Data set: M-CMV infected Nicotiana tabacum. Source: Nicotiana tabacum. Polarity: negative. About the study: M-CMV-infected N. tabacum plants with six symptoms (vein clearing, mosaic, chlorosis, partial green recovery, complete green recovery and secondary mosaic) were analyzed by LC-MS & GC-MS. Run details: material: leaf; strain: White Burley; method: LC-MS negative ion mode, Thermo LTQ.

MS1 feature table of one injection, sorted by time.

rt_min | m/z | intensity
6.12 | 480.5 | 1.2e4
6.12 | 373.0 | 1.3e5
6.12 | 743.6 | 1.1e5
6.12 | 329.0 | 8.5e4
6.12 | 709.5 | 2.0e4
6.12 | 847.6 | 1.8e4
6.13 | 372.4 | 3.1e4
6.13 | 887.2 | 1.2e4
6.15 | 311.4 | 1.6e5
6.16 | 831.7 | 7.7e4
6.17 | 693.5 | 2.3e4
6.18 | 357.1 | 1.0e4
6.18 | 805.3 | 1.0e4
6.19 | 741.6 | 1.1e5
6.19 | 280.4 | 5.5e4
6.19 | 355.9 | 2.0e4
6.20 | 681.4 | 1.1e4
6.21 | 398.9 | 1.3e4
6.21 | 891.5 | 1.1e4
6.22 | 329.1 | 1.0e6
6.22 | 255.3 | 5.2e5
6.22 | 372.2 | 4.0e5
6.22 | 328.5 | 1.8e5
6.22 | 659.2 | 1.8e5
6.22 | 135.0 | 1.4e5
6.22 | 91.0 | 1.2e5
6.22 | 816.9 | 7.8e4
6.22 | 404.5 | 4.4e4
6.22 | 390.3 | 2.4e4
6.22 | 407.5 | 1.7e4
6.22 | 370.6 | 1.4e4
6.22 | 888.8 | 1.3e4
6.22 | 355.2 | 1.1e4
6.22 | 887.1 | 1.1e4
6.23 | 372.9 | 1.8e6
6.23 | 817.7 | 2.8e5
6.23 | 707.6 | 1.1e4
6.25 | 815.7 | 1.2e5
6.26 | 913.4 | 1.2e4
6.31 | 144.9 | 4.2e4
